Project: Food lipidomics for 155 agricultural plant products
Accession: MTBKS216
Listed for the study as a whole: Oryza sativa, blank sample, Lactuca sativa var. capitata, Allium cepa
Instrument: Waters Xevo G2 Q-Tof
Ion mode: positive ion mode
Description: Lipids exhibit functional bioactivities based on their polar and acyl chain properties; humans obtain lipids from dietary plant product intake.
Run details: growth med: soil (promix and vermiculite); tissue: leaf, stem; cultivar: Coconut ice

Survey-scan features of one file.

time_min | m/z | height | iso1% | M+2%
1.21 | 129.101 | 3.5e2 | - | -
1.21 | 311.113 | 4.4e2 | - | -
1.21 | 170.125 | 3.2e2 | - | -
1.22 | 695.399 | 4.9e2 | - | -
1.22 | 353.272 | 6.4e2 | - | -
1.23 | 391.269 | 4.0e2 | - | -
1.23 | 188.959 | 8.2e2 | - | -
1.24 | 331.085 | 3.5e2 | - | -
1.24 | 150.024 | 7.2e2 | - | -
1.24 | 149.932 | 6.6e2 | - | -
1.25 | 235.046 | 9.7e2 | - | -
1.25 | 190.959 | 1.0e3 | - | -
1.25 | 694.404 | 9.3e2 | - | -
1.25 | 118.087 | 7.0e2 | - | -
1.25 | 267.176 | 4.8e2 | - | -
1.25 | 696.399 | 3.6e2 | - | -
1.25 | 299.195 | 3.1e2 | - | -
1.26 | 209.081 | 1.0e3 | - | -
1.26 | 280.162 | 6.2e2 | - | -
1.26 | 170.128 | 5.7e2 | - | -
1.26 | 161.064 | 1.3e3 | - | -
1.27 | 200.202 | 6.5e2 | - | -
1.27 | 170.131 | 6.4e2 | - | -
1.27 | 105.002 | 1.4e3 | - | -
1.27 | 311.117 | 6.0e2 | - | -
1.27 | 144.987 | 3.7e2 | - | -
1.27 | 694.392 | 8.5e2 | - | -
1.27 | 267.171 | 3.8e2 | - | -
1.28 | 265.144 | 1.1e3 | - | -
1.28 | 191.073 | 3.1e2 | - | -
1.28 | 146.983 | 4.2e2 | - | -
1.28 | 167.036 | 3.6e2 | - | -
1.30 | 317.287 | 1.3e3 | - | -
1.30 | 519.332 | 6.8e2 | - | -
1.30 | 383.255 | 3.9e2 | - | -
1.31 | 191.076 | 3.9e2 | - | -
1.31 | 149.930 | 1.1e3 | - | -
1.32 | 279.092 | 3.7e2 | - | -
1.32 | 191.071 | 5.8e2 | - | -
1.32 | 161.061 | 3.7e2 | - | -
1.33 | 353.270 | 5.4e2 | 34 | -
1.33 | 287.240 | 4.8e2 | - | -
1.34 | 317.288 | 9.2e2 | - | -
1.34 | 209.080 | 4.9e2 | - | -
1.35 | 188.957 | 7.8e2 | - | -
1.36 | 282.170 | 3.5e2 | - | -
1.36 | 190.960 | 7.5e2 | - | -
1.36 | 316.325 | 6.0e2 | - | -
1.36 | 170.129 | 5.9e2 | - | -
1.36 | 146.979 | 4.0e2 | - | -
1.37 | 144.984 | 7.3e2 | - | -
1.37 | 694.411 | 5.6e2 | - | -
1.37 | 699.368 | 4.3e2 | - | -
1.38 | 171.147 | 3.8e2 | - | -
1.39 | 287.242 | 3.3e2 | - | -
1.39 | 1000.550 | 3.3e2 | - | -
1.39 | 999.804 | 1.1e3 | - | -
1.39 | 1000.056 | 7.3e2 | - | -
1.39 | 287.238 | 5.3e2 | - | -
1.40 | 1000.308 | 5.4e2 | - | -
1.41 | 190.960 | 7.4e2 | - | -
1.41 | 301.214 | 4.7e2 | - | -
1.41 | 149.931 | 6.9e2 | - | -
1.41 | 999.563 | 7.6e2 | - | -
1.42 | 999.311 | 4.1e2 | - | -
1.42 | 599.413 | 3.6e2 | - | -
1.42 | 999.545 | 8.6e2 | - | -
1.42 | 316.278 | 5.2e2 | - | -
1.42 | 487.341 | 3.3e2 | - | -
1.44 | 170.133 | 4.8e2 | - | -
1.44 | 316.286 | 4.7e2 | - | -
1.44 | 283.208 | 3.8e2 | - | -
1.44 | 301.220 | 3.2e2 | - | -
1.44 | 146.981 | 3.6e2 | - | -
1.44 | 118.090 | 3.4e2 | - | -
1.44 | 643.245 | 3.3e2 | - | -
1.45 | 279.233 | 6.4e2 | - | -
1.46 | 601.423 | 6.1e2 | - | -
1.46 | 520.328 | 3.7e2 | - | -
1.46 | 197.005 | 3.5e2 | - | -
1.46 | 547.381 | 5.7e2 | - | -
1.46 | 601.410 | 4.0e2 | - | -
1.46 | 355.271 | 4.0e2 | - | -
1.46 | 283.217 | 3.4e2 | - | -
1.47 | 277.224 | 4.5e2 | - | -
1.47 | 283.202 | 4.5e2 | - | -
1.48 | 546.365 | 1.3e3 | - | -
1.48 | 277.216 | 7.7e2 | - | -
1.48 | 262.227 | 7.4e2 | - | -
1.49 | 336.266 | 5.3e2 | - | -
1.49 | 539.301 | 3.8e2 | - | -
1.49 | 207.157 | 3.1e2 | - | -
1.50 | 149.023 | 7.9e2 | - | -
1.51 | 832.614 | 1.1e3 | 77 | -
1.51 | 355.278 | 6.9e2 | - | -
1.51 | 573.370 | 5.1e2 | - | -
1.51 | 516.323 | 5.1e2 | - | -
1.51 | 289.255 | 4.4e2 | - | -
1.52 | 574.394 | 1.0e3 | - | -
1.52 | 243.212 | 7.1e2 | - | -
